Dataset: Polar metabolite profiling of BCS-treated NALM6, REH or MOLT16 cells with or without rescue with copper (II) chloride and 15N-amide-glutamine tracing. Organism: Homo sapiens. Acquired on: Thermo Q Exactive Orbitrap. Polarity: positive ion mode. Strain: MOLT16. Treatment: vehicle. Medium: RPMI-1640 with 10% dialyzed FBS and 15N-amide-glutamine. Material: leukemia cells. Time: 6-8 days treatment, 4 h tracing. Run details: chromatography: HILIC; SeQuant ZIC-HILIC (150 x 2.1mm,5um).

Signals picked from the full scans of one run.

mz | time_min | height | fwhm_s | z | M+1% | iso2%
154.990 | 0.09 | 4.0e5 | 41 | - | - | -
193.109 | 0.12 | 5.5e5 | 17 | - | - | -
170.093 | 0.12 | 5.5e5 | 17 | - | - | -
220.119 | 0.12 | 4.3e5 | 17 | - | - | -
197.104 | 0.12 | 3.6e5 | 17 | - | - | -
206.104 | 0.12 | 3.1e5 | 17 | - | - | -
209.103 | 0.12 | 3.0e5 | 9 | - | - | -
182.093 | 0.12 | 2.9e5 | 17 | - | - | -
195.088 | 0.12 | 2.9e5 | 17 | - | - | -
184.108 | 0.12 | 2.8e5 | 11 | - | - | -
168.077 | 0.12 | 2.6e5 | 17 | - | - | -
211.119 | 0.12 | 2.3e5 | 17 | - | - | -
155.082 | 0.12 | 2.1e5 | 11 | - | - | -
224.114 | 0.12 | 2.1e5 | 17 | - | - | -
222.135 | 0.12 | 2.0e5 | 11 | - | - | -
180.088 | 0.12 | 2.0e5 | 17 | - | - | -
180.113 | 0.12 | 1.7e5 | 11 | - | - | -
192.088 | 0.12 | 1.6e5 | 9 | - | - | -
181.072 | 0.12 | 1.6e5 | 9 | - | - | -
200.103 | 0.12 | 1.5e5 | 12 | - | - | -
186.088 | 0.12 | 1.4e5 | 11 | - | - | -
219.099 | 0.12 | 1.4e5 | 6 | - | - | -
182.129 | 0.12 | 1.2e5 | 8 | - | - | -
203.104 | 0.12 | 1.2e5 | 8 | - | - | -
271.129 | 0.12 | 1.2e5 | 8 | - | - | -
273.145 | 0.12 | 1.1e5 | 6 | - | - | -
221.114 | 0.12 | 1.1e5 | 23 | - | - | -
261.145 | 0.12 | 1.1e5 | 24 | - | - | -
262.129 | 0.12 | 1.0e5 | 24 | - | - | -
252.109 | 0.12 | 1.0e5 | 14 | - | - | -
211.083 | 0.12 | 9.9e4 | 23 | - | - | -
198.099 | 0.12 | 9.5e4 | 23 | - | - | -
212.103 | 0.12 | 9.5e4 | 14 | - | - | -
275.124 | 0.12 | 9.3e4 | 11 | - | - | -
225.134 | 0.12 | 9.2e4 | 11 | - | - | -
219.124 | 0.12 | 8.9e4 | 12 | - | - | -
240.109 | 0.12 | 8.4e4 | 23 | - | - | -
159.077 | 0.12 | 8.3e4 | 38 | - | - | -
233.103 | 0.12 | 8.2e4 | 12 | - | - | -
445.382 | 0.37 | 8.1e4 | 45 | - | - | -
232.119 | 0.83 | 1.0e6 | 6 | - | - | -
164.082 | 0.83 | 1.0e6 | 6 | - | - | -
218.103 | 0.83 | 1.0e6 | 6 | - | - | -
202.109 | 0.83 | 1.0e6 | 6 | - | - | -
161.082 | 0.83 | 1.0e6 | 6 | - | - | -
205.108 | 0.83 | 9.9e5 | 6 | - | - | -
183.088 | 0.83 | 9.7e5 | 6 | - | - | -
158.093 | 0.83 | 9.7e5 | 6 | - | - | -
182.093 | 0.83 | 9.6e5 | 6 | - | - | -
195.124 | 0.83 | 9.5e5 | 6 | - | - | -
164.093 | 0.83 | 9.5e5 | 6 | - | - | -
211.119 | 0.83 | 9.3e5 | 6 | - | - | -
125.082 | 0.83 | 9.3e5 | 6 | - | - | -
168.077 | 0.83 | 9.2e5 | 6 | - | - | -
177.114 | 0.83 | 9.2e5 | 6 | - | - | -
217.119 | 0.83 | 9.1e5 | 6 | - | - | -
148.087 | 0.83 | 9.1e5 | 6 | - | - | -
184.108 | 0.83 | 9.0e5 | 6 | - | - | -
207.124 | 0.83 | 9.0e5 | 6 | - | - | -
142.061 | 0.83 | 9.0e5 | 6 | - | - | -
236.114 | 0.83 | 8.7e5 | 6 | - | - | -
134.071 | 0.83 | 8.6e5 | 6 | - | - | -
176.093 | 0.83 | 8.3e5 | 6 | - | - | -
116.082 | 0.83 | 8.3e5 | 8 | - | - | -
223.119 | 0.83 | 8.1e5 | 8 | - | - | -
114.066 | 0.83 | 8.1e5 | 6 | - | - | -
192.125 | 0.83 | 7.9e5 | 6 | - | - | -
183.124 | 0.83 | 7.9e5 | 6 | - | - | -
144.077 | 0.83 | 7.7e5 | 6 | - | - | -
124.051 | 0.83 | 7.6e5 | 6 | - | - | -
234.134 | 0.83 | 7.6e5 | 6 | - | - | -
95.060 | 0.83 | 7.4e5 | 6 | - | - | -
178.098 | 0.83 | 7.3e5 | 6 | - | - | -
141.066 | 0.83 | 7.2e5 | 6 | - | - | -
144.113 | 0.83 | 7.2e5 | 6 | - | - | -
188.093 | 0.83 | 7.1e5 | 6 | - | - | -
224.114 | 0.83 | 7.1e5 | 6 | - | - | -
172.108 | 0.83 | 7.0e5 | 6 | - | - | -
177.077 | 0.83 | 6.7e5 | 6 | - | - | -
250.129 | 0.83 | 6.6e5 | 9 | - | - | -
180.088 | 0.83 | 6.6e5 | 6 | - | - | -
247.129 | 0.83 | 6.6e5 | 9 | - | - | -
143.082 | 0.83 | 6.5e5 | 6 | - | - | -
171.088 | 0.83 | 6.5e5 | 6 | - | - | -
189.114 | 0.83 | 6.5e5 | 6 | - | - | -
216.124 | 0.83 | 6.4e5 | 6 | - | - | -
84.056 | 0.83 | 6.4e5 | 6 | - | - | -
196.120 | 0.83 | 6.3e5 | 6 | - | - | -
222.135 | 0.83 | 6.3e5 | 6 | - | - | -
259.129 | 0.83 | 6.3e5 | 9 | - | - | -
180.113 | 0.83 | 6.2e5 | 6 | - | - | -
196.108 | 0.83 | 6.2e5 | 11 | - | - | -
238.129 | 0.83 | 6.1e5 | 6 | - | - | -
137.071 | 0.83 | 6.0e5 | 6 | - | - | -
185.104 | 0.83 | 5.9e5 | 6 | - | - | -
111.055 | 0.83 | 5.9e5 | 6 | - | - | -
156.113 | 0.83 | 5.9e5 | 6 | - | - | -
181.072 | 0.83 | 5.8e5 | 9 | - | - | -
204.124 | 0.83 | 5.8e5 | 6 | - | - | -
210.099 | 0.83 | 5.8e5 | 8 | - | - | -
89.071 | 0.83 | 5.8e5 | 6 | - | - | -
221.103 | 0.83 | 5.7e5 | 11 | - | - | -
129.066 | 0.83 | 5.6e5 | 6 | - | - | -
150.066 | 0.83 | 5.5e5 | 6 | - | - | -
155.082 | 0.83 | 5.5e5 | 8 | - | - | -
248.113 | 0.83 | 5.5e5 | 8 | - | - | -
212.114 | 0.83 | 5.4e5 | 8 | - | - | -
222.098 | 0.83 | 5.3e5 | 9 | - | - | -
192.088 | 0.83 | 5.3e5 | 8 | - | - | -
245.114 | 0.83 | 5.1e5 | 9 | - | - | -
194.093 | 0.83 | 5.1e5 | 6 | - | - | -
207.088 | 0.83 | 5.1e5 | 8 | - | - | -
235.130 | 0.83 | 5.1e5 | 9 | - | - | -
100.051 | 0.83 | 5.1e5 | 6 | - | - | -
199.119 | 0.83 | 5.1e5 | 6 | - | - | -
246.134 | 0.83 | 4.9e5 | 8 | - | - | -
182.104 | 0.83 | 4.7e5 | 9 | - | - | -
213.098 | 0.83 | 4.7e5 | 6 | - | - | -
108.056 | 0.83 | 4.7e5 | 8 | - | - | -
273.145 | 0.83 | 4.6e5 | 9 | - | - | -
99.092 | 0.83 | 4.6e5 | 6 | - | - | -
229.119 | 0.83 | 4.6e5 | 11 | - | - | -
123.055 | 0.83 | 4.6e5 | 6 | - | - | -
219.124 | 0.83 | 4.5e5 | 9 | - | - | -
135.067 | 0.83 | 4.5e5 | 6 | - | - | -
173.082 | 0.83 | 4.4e5 | 9 | - | - | -
180.077 | 0.83 | 4.4e5 | 8 | - | - | -
169.072 | 0.83 | 4.4e5 | 6 | - | - | -
187.098 | 0.83 | 4.4e5 | 6 | - | - | -
226.130 | 0.83 | 4.3e5 | 8 | - | - | -
182.129 | 0.83 | 4.3e5 | 17 | - | - | -
139.062 | 0.83 | 4.3e5 | 9 | - | - | -
75.055 | 0.83 | 4.2e5 | 6 | - | - | -
203.093 | 0.83 | 4.2e5 | 9 | - | - | -
244.118 | 0.83 | 4.2e5 | 9 | - | - | -
261.145 | 0.83 | 4.1e5 | 9 | - | - | -
277.139 | 0.83 | 4.1e5 | 11 | - | - | -
214.109 | 0.83 | 4.1e5 | 11 | - | - | -
217.108 | 0.83 | 4.1e5 | 6 | - | - | -
86.060 | 0.83 | 4.1e5 | 6 | - | - | -
186.088 | 0.83 | 4.1e5 | 11 | - | - | -
231.135 | 0.83 | 4.1e5 | 6 | - | - | -
249.145 | 0.83 | 4.0e5 | 9 | - | - | -
289.139 | 0.83 | 4.0e5 | 14 | - | - | -
230.103 | 0.83 | 4.0e5 | 11 | - | - | -
114.103 | 0.83 | 4.0e5 | 6 | - | - | -
173.103 | 0.83 | 4.0e5 | 8 | - | - | -
162.103 | 0.83 | 3.9e5 | 6 | - | - | -
204.088 | 0.83 | 3.9e5 | 8 | - | - | -
157.097 | 0.83 | 3.8e5 | 8 | - | - | -
234.098 | 0.83 | 3.8e5 | 11 | - | - | -
210.135 | 0.83 | 3.8e5 | 6 | - | - | -
166.109 | 0.83 | 3.8e5 | 6 | - | - | -
109.076 | 0.83 | 3.7e5 | 6 | - | - | -
152.118 | 0.83 | 3.7e5 | 6 | - | - | -
127.050 | 0.83 | 3.6e5 | 6 | - | - | -
243.134 | 0.83 | 3.5e5 | 9 | - | - | -
141.102 | 0.83 | 3.5e5 | 6 | - | - | -
176.082 | 0.83 | 3.4e5 | 9 | - | - | -
200.103 | 0.83 | 3.4e5 | 14 | - | - | -
99.067 | 0.83 | 3.1e5 | 9 | - | - | -
219.135 | 0.83 | 3.1e5 | 6 | - | - | -
191.129 | 0.83 | 3.1e5 | 8 | - | - | -
174.088 | 0.83 | 3.0e5 | 11 | - | - | -
130.061 | 0.83 | 3.0e5 | 6 | - | - | -
271.129 | 0.83 | 3.0e5 | 11 | - | - | -
100.039 | 0.83 | 2.9e5 | 9 | - | - | -
157.109 | 0.83 | 2.9e5 | 6 | - | - | -
146.093 | 0.83 | 2.9e5 | 6 | - | - | -
188.103 | 0.83 | 2.9e5 | 11 | - | - | -
230.139 | 0.83 | 2.8e5 | 6 | - | - | -
180.125 | 0.83 | 2.8e5 | 6 | - | - | -
120.056 | 0.83 | 2.7e5 | 6 | - | - | -
240.109 | 0.83 | 2.7e5 | 11 | - | - | -
218.140 | 0.83 | 2.7e5 | 6 | - | - | -
201.114 | 0.83 | 2.7e5 | 8 | - | - | -
228.124 | 0.83 | 2.7e5 | 8 | - | - | -
167.082 | 0.83 | 2.6e5 | 6 | - | - | -
187.119 | 0.83 | 2.6e5 | 8 | - | - | -
198.088 | 0.83 | 2.6e5 | 15 | - | - | -
171.124 | 0.83 | 2.6e5 | 6 | - | - | -
114.055 | 0.83 | 2.6e5 | 9 | - | - | -
206.140 | 0.83 | 2.5e5 | 6 | - | - | -
100.087 | 0.83 | 2.5e5 | 6 | - | - | -
169.097 | 0.83 | 2.5e5 | 12 | - | - | -
135.055 | 0.83 | 2.5e5 | 11 | - | - | -
136.051 | 0.83 | 2.5e5 | 8 | - | - | -
115.050 | 0.83 | 2.4e5 | 6 | - | - | -
160.087 | 0.83 | 2.3e5 | 9 | - | - | -
153.066 | 0.83 | 2.3e5 | 9 | - | - | -
132.077 | 0.83 | 2.2e5 | 9 | - | - | -
201.099 | 0.83 | 2.2e5 | 14 | - | - | -
127.098 | 0.83 | 2.1e5 | 9 | - | - | -
113.108 | 0.83 | 2.1e5 | 14 | - | - | -
143.093 | 0.83 | 2.0e5 | 11 | - | - | -
158.129 | 0.83 | 1.9e5 | 14 | - | - | -
160.108 | 0.83 | 1.9e5 | 8 | - | - | -
98.060 | 0.83 | 1.9e5 | 6 | - | - | -
164.118 | 0.83 | 1.9e5 | 12 | - | - | -
233.150 | 0.83 | 1.8e5 | 15 | - | - | -
121.076 | 0.83 | 1.6e5 | 8 | - | - | -
133.061 | 0.83 | 1.6e5 | 5 | - | - | -
282.117 | 0.83 | 1.6e5 | 11 | - | - | -
143.118 | 0.83 | 1.4e5 | 9 | - | - | -
161.092 | 0.83 | 1.4e5 | 11 | - | - | -
185.092 | 0.83 | 1.2e5 | 6 | - | - | -
98.048 | 0.93 | 8.3e4 | 38 | - | - | -
237.196 | 0.95 | 4.5e5 | 83 | - | - | -
238.199 | 1.05 | 7.9e4 | 58 | - | - | -
208.119 | 1.08 | 2.3e5 | 8 | - | - | -
209.103 | 1.10 | 1.7e5 | 8 | - | - | -
124.083 | 1.13 | 2.4e5 | 26 | - | - | -
73.076 | 1.36 | 8.0e5 | 8 | - | - | -
102.066 | 1.36 | 3.2e5 | 8 | - | - | -
145.097 | 1.36 | 2.4e5 | 9 | - | - | -
182.093 | 1.36 | 2.0e5 | 9 | - | - | -
194.093 | 1.36 | 1.2e5 | 24 | - | - | -
152.093 | 1.36 | 8.1e4 | 18 | - | - | -
170.093 | 1.38 | 4.4e5 | 9 | - | - | -
194.104 | 1.38 | 3.2e5 | 9 | - | - | -
208.119 | 1.38 | 3.0e5 | 9 | - | - | -
197.104 | 1.38 | 2.9e5 | 9 | - | - | -
123.067 | 1.38 | 2.3e5 | 9 | - | - | -
209.103 | 1.38 | 2.3e5 | 9 | - | - | -
195.088 | 1.38 | 2.2e5 | 9 | - | - | -
205.109 | 1.38 | 2.1e5 | 9 | - | - | -
218.103 | 1.38 | 1.8e5 | 9 | - | - | -
178.098 | 1.38 | 1.7e5 | 9 | - | - | -
223.119 | 1.38 | 1.6e5 | 9 | - | - | -
247.129 | 1.38 | 1.3e5 | 11 | - | - | -
222.099 | 1.38 | 1.3e5 | 12 | - | - | -
244.119 | 1.38 | 1.2e5 | 17 | - | - | -
221.103 | 1.38 | 1.2e5 | 11 | - | - | -
214.109 | 1.38 | 1.2e5 | 14 | - | - | -
207.088 | 1.38 | 1.0e5 | 17 | - | - | -
180.077 | 1.38 | 1.0e5 | 20 | - | - | -
235.130 | 1.38 | 9.5e4 | 18 | - | - | -
219.135 | 1.38 | 9.1e4 | 18 | - | - | -
193.109 | 1.41 | 5.3e5 | 9 | - | - | -
206.104 | 1.41 | 3.1e5 | 9 | - | - | -
232.119 | 1.41 | 2.6e5 | 8 | - | - | -
168.077 | 1.41 | 2.4e5 | 9 | - | - | -
184.108 | 1.41 | 2.1e5 | 9 | - | - | -
217.119 | 1.41 | 2.1e5 | 8 | - | - | -
236.114 | 1.41 | 1.9e5 | 9 | - | - | -
177.077 | 1.41 | 1.9e5 | 9 | - | - | -
233.114 | 1.41 | 1.8e5 | 9 | - | - | -
259.129 | 1.41 | 1.8e5 | 12 | - | - | -
211.119 | 1.41 | 1.7e5 | 9 | - | - | -
250.129 | 1.41 | 1.7e5 | 11 | - | - | -
216.124 | 1.41 | 1.6e5 | 11 | - | - | -
234.134 | 1.41 | 1.6e5 | 9 | - | - | -
246.134 | 1.41 | 1.5e5 | 11 | - | - | -
180.113 | 1.41 | 1.5e5 | 9 | - | - | -
224.114 | 1.41 | 1.4e5 | 9 | - | - | -
171.088 | 1.41 | 1.4e5 | 15 | - | - | -
203.093 | 1.41 | 1.3e5 | 24 | - | - | -
238.129 | 1.41 | 1.2e5 | 23 | - | - | -
230.103 | 1.41 | 1.2e5 | 8 | - | - | -
273.145 | 1.41 | 1.2e5 | 17 | - | - | -
271.129 | 1.41 | 1.1e5 | 11 | - | - | -
227.114 | 1.41 | 1.1e5 | 6 | - | - | -
262.129 | 1.41 | 9.9e4 | 11 | - | - | -
196.108 | 1.41 | 9.6e4 | 12 | - | - | -
226.130 | 1.41 | 9.4e4 | 11 | - | - | -
263.124 | 1.41 | 9.1e4 | 17 | - | - | -
182.129 | 1.41 | 8.4e4 | 18 | - | - | -
174.078 | 1.41 | 8.2e4 | 15 | - | - | -
162.066 | 1.41 | 8.1e4 | 17 | - | - | -
182.093 | 1.56 | 1.7e5 | 12 | - | - | -
124.051 | 1.56 | 1.6e5 | 12 | - | - | -
116.082 | 1.56 | 1.2e5 | 15 | - | - | -
172.108 | 1.56 | 1.2e5 | 9 | - | - | -
181.072 | 1.56 | 1.2e5 | 11 | - | - | -
196.108 | 1.56 | 9.1e4 | 6 | - | - | -
182.191 | 1.58 | 4.1e5 | 54 | 1 | 15 | -
909.543 | 1.66 | 3.2e5 | 7 | - | - | -
762.523 | 1.68 | 8.0e5 | 15 | 1 | 40 | -
788.540 | 1.68 | 6.4e5 | 15 | - | - | -
577.518 | 1.68 | 3.7e5 | 15 | - | - | -
876.554 | 1.68 | 3.6e5 | 19 | - | - | -
605.550 | 1.68 | 2.6e5 | 20 | - | - | -
932.620 | 1.68 | 2.4e5 | 13 | - | - | -
930.605 | 1.68 | 2.2e5 | 10 | - | - | -
625.516 | 1.68 | 2.2e5 | 13 | - | - | -
339.288 | 1.68 | 1.9e5 | 10 | - | - | -
860.535 | 1.68 | 1.7e5 | 6 | - | - | -
603.534 | 1.68 | 1.7e5 | 7 | - | - | -
928.589 | 1.68 | 1.6e5 | 6 | - | - | -
864.565 | 1.68 | 1.4e5 | 13 | - | - | -
100.621 | 1.68 | 1.2e5 | 6 | - | - | -
885.363 | 1.71 | 9.4e5 | 12 | 1 | 50 | -
902.572 | 1.71 | 4.8e5 | 12 | 1 | 61 | -
869.367 | 1.71 | 4.2e5 | 15 | - | - | -
880.584 | 1.71 | 3.9e5 | 18 | - | - | -
90.066 | 1.71 | 3.5e5 | 6 | - | - | -
88.288 | 1.71 | 2.5e5 | 9 | - | - | -
100.509 | 1.71 | 2.5e5 | 16 | - | - | -
943.413 | 1.71 | 2.3e5 | 9 | - | - | -
918.368 | 1.71 | 1.9e5 | 7 | - | - | -
654.330 | 1.73 | 7.7e5 | 13 | 1 | 34 | -
676.297 | 1.73 | 6.8e5 | 13 | 1 | 45 | -
882.599 | 1.73 | 4.0e5 | 16 | 1 | 49 | -
85.394 | 1.73 | 2.7e5 | 51 | - | - | -
684.198 | 1.73 | 2.4e5 | 15 | - | - | -
702.536 | 1.73 | 2.4e5 | 16 | - | - | -
732.337 | 1.73 | 2.3e5 | 10 | - | - | -
887.399 | 1.73 | 2.0e5 | 9 | - | - | -
878.566 | 1.73 | 1.9e5 | 9 | - | - | -
886.400 | 1.73 | 1.7e5 | 7 | - | - | -
538.521 | 1.76 | 1.0e6 | 16 | 1 | 39 | -
823.636 | 1.76 | 8.9e5 | 23 | - | - | -
449.336 | 1.76 | 8.5e5 | 15 | 1 | 33 | -
663.452 | 1.76 | 8.2e5 | 15 | 1 | 61 | -
84.507 | 1.76 | 8.1e5 | 13 | - | - | -
680.475 | 1.76 | 7.7e5 | 18 | 1 | 50 | -
85.398 | 1.76 | 6.8e5 | 7 | - | - | -
436.341 | 1.76 | 6.1e5 | 19 | - | - | -
658.289 | 1.76 | 5.0e5 | 12 | - | - | -
691.309 | 1.76 | 3.8e5 | 12 | - | - | -
81.618 | 1.76 | 3.1e5 | 9 | - | - | -
646.253 | 1.76 | 3.0e5 | 17 | - | - | -
740.555 | 1.76 | 2.9e5 | 42 | - | - | -
692.291 | 1.76 | 2.3e5 | 15 | - | - | -
722.507 | 1.76 | 2.3e5 | 26 | - | - | -
83.617 | 1.76 | 2.0e5 | 50 | - | - | -
781.551 | 1.78 | 8.7e5 | 20 | - | - | -
774.630 | 1.78 | 8.5e5 | 31 | 1 | 40 | -
854.563 | 1.78 | 8.3e5 | 17 | 1 | 41 | -
856.578 | 1.78 | 8.1e5 | 20 | 1 | 47 | -
824.648 | 1.78 | 7.9e5 | 23 | 1 | 67 | -
87.399 | 1.78 | 7.6e5 | 28 | - | - | -
858.593 | 1.78 | 7.3e5 | 23 | 1 | 61 | -
384.771 | 1.78 | 6.8e5 | 17 | 2 | 46 | -
90.066 | 1.78 | 6.8e5 | 25 | - | - | -
772.542 | 1.78 | 6.7e5 | 17 | 1 | 55 | 54
190.050 | 1.78 | 6.6e5 | 23 | - | - | -
839.626 | 1.78 | 5.7e5 | 22 | 1 | 44 | -
89.842 | 1.78 | 5.6e5 | 22 | - | - | -
732.581 | 1.78 | 5.4e5 | 31 | - | - | -
672.270 | 1.78 | 5.1e5 | 13 | - | - | -
87.623 | 1.78 | 4.5e5 | 33 | - | - | -
88.289 | 1.78 | 4.4e5 | 22 | - | - | -
719.539 | 1.78 | 4.3e5 | 51 | - | - | -
87.063 | 1.78 | 4.1e5 | 9 | - | - | -
84.619 | 1.78 | 4.0e5 | 32 | - | - | -
88.513 | 1.78 | 3.8e5 | 22 | - | - | -
789.542 | 1.78 | 3.4e5 | 16 | - | - | -
87.511 | 1.78 | 3.4e5 | 29 | - | - | -
690.537 | 1.78 | 3.4e5 | 20 | - | - | -
771.562 | 1.78 | 3.4e5 | 45 | - | - | -
90.177 | 1.78 | 3.3e5 | 25 | - | - | -
742.570 | 1.78 | 3.1e5 | 16 | - | - | -
520.509 | 1.78 | 3.1e5 | 25 | - | - | -
804.548 | 1.78 | 3.0e5 | 28 | - | - | -
536.505 | 1.78 | 2.7e5 | 17 | - | - | -
87.175 | 1.78 | 2.7e5 | 25 | - | - | -
89.953 | 1.78 | 2.5e5 | 9 | - | - | -
86.079 | 1.78 | 2.5e5 | 18 | - | - | -
88.400 | 1.78 | 2.3e5 | 23 | - | - | -
637.302 | 1.78 | 2.2e5 | 12 | - | - | -
88.624 | 1.78 | 2.2e5 | 19 | - | - | -
87.735 | 1.78 | 2.2e5 | 35 | - | - | -
688.261 | 1.78 | 2.0e5 | 7 | - | - | -
694.533 | 1.78 | 1.9e5 | 16 | - | - | -
716.520 | 1.78 | 1.8e5 | 16 | - | - | -
89.618 | 1.78 | 1.8e5 | 9 | - | - | -
89.841 | 1.78 | 1.5e5 | 13 | - | - | -
720.549 | 1.81 | 1.0e6 | 26 | 1 | 49 | -
154.098 | 1.81 | 8.6e5 | 21 | - | - | -
155.093 | 1.81 | 8.3e5 | 21 | - | - | -
149.082 | 1.81 | 7.1e5 | 15 | - | - | -
279.158 | 1.81 | 6.9e5 | 36 | - | - | -
170.093 | 1.81 | 6.7e5 | 9 | - | - | -
193.109 | 1.81 | 6.5e5 | 9 | - | - | -
169.109 | 1.81 | 6.2e5 | 10 | - | - | -
126.066 | 1.81 | 6.1e5 | 12 | - | - | -
156.077 | 1.81 | 5.9e5 | 10 | - | - | -
181.109 | 1.81 | 5.3e5 | 25 | - | - | -
194.104 | 1.81 | 4.8e5 | 10 | - | - | -
127.087 | 1.81 | 4.7e5 | 9 | - | - | -
84.285 | 1.81 | 4.7e5 | 9 | - | - | -
175.098 | 1.81 | 4.7e5 | 16 | - | - | -
168.113 | 1.81 | 4.5e5 | 6 | - | - | -
220.119 | 1.81 | 4.5e5 | 12 | - | - | -
177.114 | 1.81 | 4.4e5 | 7 | - | - | -
123.067 | 1.81 | 4.3e5 | 13 | - | - | -
197.104 | 1.81 | 4.3e5 | 7 | - | - | -
131.082 | 1.81 | 4.2e5 | 13 | - | - | -
176.093 | 1.81 | 4.2e5 | 10 | - | - | -
141.077 | 1.81 | 4.0e5 | 9 | - | - | -
164.082 | 1.81 | 3.9e5 | 10 | - | - | -
205.109 | 1.81 | 3.8e5 | 10 | - | - | -
117.066 | 1.81 | 3.6e5 | 10 | - | - | -
195.088 | 1.81 | 3.4e5 | 9 | - | - | -
738.538 | 1.81 | 3.2e5 | 31 | - | - | -
206.104 | 1.81 | 3.2e5 | 12 | - | - | -
191.093 | 1.81 | 3.1e5 | 9 | - | - | -
822.596 | 1.81 | 3.1e5 | 23 | 1 | 51 | -
184.108 | 1.81 | 3.0e5 | 12 | - | - | -
